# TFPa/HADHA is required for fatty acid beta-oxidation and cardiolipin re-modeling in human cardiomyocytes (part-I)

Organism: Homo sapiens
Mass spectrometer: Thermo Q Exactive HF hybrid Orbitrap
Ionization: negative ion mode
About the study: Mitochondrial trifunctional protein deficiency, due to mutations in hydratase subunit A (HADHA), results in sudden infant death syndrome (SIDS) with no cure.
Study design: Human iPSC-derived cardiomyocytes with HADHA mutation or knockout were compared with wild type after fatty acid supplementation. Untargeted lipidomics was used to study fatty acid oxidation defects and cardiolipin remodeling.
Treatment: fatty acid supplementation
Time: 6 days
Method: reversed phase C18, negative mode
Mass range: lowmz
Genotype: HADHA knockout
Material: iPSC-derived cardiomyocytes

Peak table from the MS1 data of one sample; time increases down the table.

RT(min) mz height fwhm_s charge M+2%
6.82 171.138 1.3e5 18 - -
6.82 942.635 1.2e5 2 - -
6.83 664.589 6.1e5 4 1 -
6.83 820.631 2.8e5 5 - -
6.83 117.045 1.5e5 17 - -
6.83 212.097 1.4e5 5 - -
6.84 158.938 1.6e5 4 - -
6.84 208.352 1.5e5 25 - -
6.85 118.003 1.6e5 45 - -
6.86 437.436 1.0e6 4 1 -
6.86 842.674 7.2e5 4 1 12
6.86 819.635 3.9e5 5 - -
6.86 828.659 2.6e5 5 1 -
6.86 779.569 1.3e5 4 - -
6.86 622.579 7.8e5 4 1 -
6.86 636.594 6.3e5 4 1 -
6.86 822.604 1.5e5 4 1 -
6.87 212.926 1.7e5 5 - -
6.88 612.550 2.2e5 4 1 -
6.88 148.051 1.6e5 12 - -
6.89 115.919 1.0e6 2 - -
6.89 804.583 8.5e5 5 - -
6.89 709.602 2.7e5 5 - -
6.89 644.599 2.3e5 5 - -
6.89 860.696 2.2e5 5 1 -
6.89 178.061 1.8e5 32 - -
6.89 122.035 1.7e5 8 - -
6.90 845.679 1.8e5 4 1 -
6.90 806.588 1.6e5 4 - -
6.90 528.451 1.3e5 4 - -
6.92 212.065 9.0e5 76 - -
6.92 212.131 8.4e5 14 - -
6.92 708.599 9.0e5 5 - -
6.92 859.693 3.3e5 5 - -
6.93 654.561 7.8e5 4 - -
6.93 678.605 5.9e5 4 1 -
6.93 805.586 5.5e5 5 - -
6.93 118.040 4.7e5 105 - -
6.93 783.611 3.8e5 5 - -
6.93 527.447 3.3e5 5 - -
6.93 778.567 2.9e5 5 1 -
6.93 665.593 2.8e5 4 - -
6.93 311.169 1.3e5 11 - -
6.94 212.056 2.8e5 14 - -
6.94 135.035 2.0e5 35 - -
6.94 226.091 1.4e5 3 - -
6.94 136.051 1.3e5 3 - -
6.96 116.971 2.3e5 21 - -
6.96 508.350 1.6e5 13 - -
6.96 115.075 1.4e5 3 - -
6.97 215.896 1.3e5 5 - -
6.98 243.953 2.0e5 7 - -
6.99 212.021 6.2e5 2 - -
6.99 212.093 2.8e5 41 - -
7.01 116.927 9.4e5 5 - -
7.01 119.946 3.5e5 19 - -
7.01 143.990 1.4e5 10 - -
7.01 788.546 1.3e5 21 - -
7.01 121.943 1.3e5 6 - -
7.03 212.059 4.1e5 21 - -
7.05 687.558 2.5e5 5 1 -
7.05 705.569 8.9e5 4 1 -
7.05 239.059 2.8e5 3 - -
7.05 313.079 2.6e5 3 - -
7.05 165.040 2.2e5 4 - -
7.05 640.598 2.0e5 3 - -
7.05 681.524 1.6e5 4 - -
7.06 591.584 9.9e5 5 1 11
7.06 212.134 6.4e5 4 - -
7.06 212.052 1.2e5 16 - -
7.07 824.579 1.3e5 2 - -
7.08 691.553 4.2e5 4 1 -
7.08 730.577 3.8e5 5 - -
7.08 749.573 2.6e5 4 - -
7.08 838.596 2.4e5 5 1 -
7.08 754.573 1.8e5 4 - -
7.08 709.520 1.7e5 3 1 -
7.08 814.552 1.6e5 6 1 -
7.10 171.067 1.3e5 22 - -
7.11 116.927 9.6e5 3 - -
7.11 700.603 7.0e5 3 1 44
7.11 724.647 4.5e5 4 1 -
7.11 731.582 3.3e5 5 - -
7.11 710.632 2.9e5 3 1 -
7.11 824.612 2.7e5 3 1 14
7.11 117.927 1.4e5 7 - -
7.12 727.622 4.1e5 3 1 20
7.12 674.587 1.6e5 5 - -
7.12 282.252 1.4e5 3 - -
7.12 698.632 1.3e5 3 - -
7.12 291.007 1.2e5 6 - -
7.13 212.134 5.9e5 2 - -
7.15 212.086 9.6e5 69 - -
7.15 212.129 7.4e5 5 1 -
7.15 171.102 1.2e5 11 - -
7.16 692.621 2.1e5 4 1 -
7.16 732.589 1.6e5 7 1 -
7.16 669.580 1.9e5 3 1 -
7.16 276.992 1.8e5 21 - -
7.16 668.576 1.8e5 4 - -
7.16 695.595 1.7e5 5 1 -
7.16 118.003 1.7e5 16 - -
7.17 156.980 4.4e5 35 - -
7.17 220.020 2.3e5 6 - -
7.18 122.035 1.8e5 14 - -
7.19 212.018 8.1e5 14 - -
7.19 899.725 2.7e5 4 1 -
7.19 212.052 1.3e5 10 - -
7.20 395.266 1.5e5 9 - -
7.20 885.708 1.2e5 4 - -
7.20 782.608 4.9e5 10 1 20
7.21 208.353 1.5e5 5 - -
7.22 226.090 1.3e5 7 - -
7.22 673.542 1.4e5 4 1 -
7.23 941.695 4.5e5 5 1 21
7.23 288.031 2.7e5 9 - -
7.23 731.585 2.2e5 4 - -
7.23 298.130 1.7e5 11 - -
7.23 493.360 1.5e5 5 - -
7.23 927.680 1.5e5 4 1 -
7.23 212.048 1.4e5 2 - -
7.24 212.016 6.6e5 4 - -
7.24 876.679 2.6e5 6 1 -
7.24 687.557 2.1e5 4 1 -
7.24 799.669 2.0e5 5 1 -
7.24 272.096 1.4e5 8 - -
7.24 717.569 1.3e5 4 1 -
7.25 114.935 2.4e5 36 - -
7.25 302.089 2.4e5 9 - -
7.25 359.154 1.4e5 8 - -
7.25 691.553 8.0e5 4 1 12
7.25 118.040 4.9e5 50 - -
7.25 849.664 4.6e5 5 1 -
7.25 955.711 2.9e5 5 1 -
7.25 450.315 2.8e5 10 - -
7.25 119.024 2.6e5 93 - -
7.25 212.927 2.5e5 5 - -
7.25 211.227 2.5e5 5 - -
7.25 681.525 2.4e5 4 1 19
7.25 637.542 1.4e5 3 1 -
7.25 345.137 1.4e5 5 - -
7.25 507.376 1.4e5 7 - -
7.25 416.284 1.3e5 6 - -
7.25 931.667 1.3e5 4 - -
7.26 619.462 1.5e5 7 1 -
7.27 122.035 1.9e5 18 - -
7.28 118.003 1.8e5 17 - -
7.28 208.351 1.6e5 5 - -
7.28 211.229 1.8e5 5 - -
7.30 394.263 7.0e5 22 - -
7.30 481.331 1.7e5 13 - -
7.31 139.006 3.6e5 13 - -
7.31 212.127 3.4e5 3 - -
7.31 808.624 2.6e5 4 1 -
7.33 116.927 9.4e5 5 - -
7.34 101.932 6.6e5 7 - -
7.34 631.508 1.7e5 5 - -
7.36 212.926 2.1e5 4 - -
7.36 211.227 2.0e5 4 - -
7.37 655.553 9.0e5 5 1 11
7.37 641.537 3.2e5 4 1 -
7.37 208.351 1.5e5 2 - -
7.38 243.953 2.1e5 10 - -
7.38 212.097 1.8e5 13 - -
7.39 369.241 5.4e5 13 1 -
7.39 658.527 1.2e5 3 - -
7.41 368.247 3.5e5 13 - -
7.41 667.553 5.8e5 5 1 14
7.41 657.524 2.8e5 4 - -
7.41 116.024 2.3e5 73 - -
7.41 117.927 1.4e5 8 - -
7.42 101.932 6.5e5 5 1 -
7.44 707.586 3.3e5 5 1 -
7.44 212.056 2.2e5 12 - -
7.45 577.415 1.5e5 8 1 -
7.46 139.006 3.5e5 20 - -
7.46 731.631 2.7e5 4 1 -
7.46 212.924 1.9e5 4 - -
7.46 624.594 1.8e5 4 - -
7.46 764.551 1.4e5 4 1 -
7.46 847.664 1.4e5 4 - -
7.46 173.155 1.4e5 4 - -
7.46 788.640 1.3e5 3 1 -
7.47 870.705 4.6e5 5 - -
7.47 856.689 2.4e5 5 1 -
7.47 223.020 1.9e5 10 - -
7.47 176.659 1.7e5 4 - -
7.47 804.605 1.7e5 4 - -
7.47 284.991 1.5e5 6 - -
7.47 208.350 1.5e5 11 - -
7.47 215.896 1.4e5 11 - -
7.47 638.610 1.4e5 4 - -
7.48 212.131 7.8e5 11 1 -
7.48 212.928 1.9e5 4 - -
7.48 211.226 1.8e5 4 - -
7.49 130.040 3.7e5 120 - -
7.49 871.709 2.5e5 5 1 -
7.49 846.660 1.9e5 5 - -
7.49 313.078 1.7e5 4 - -
7.49 291.007 1.6e5 14 - -
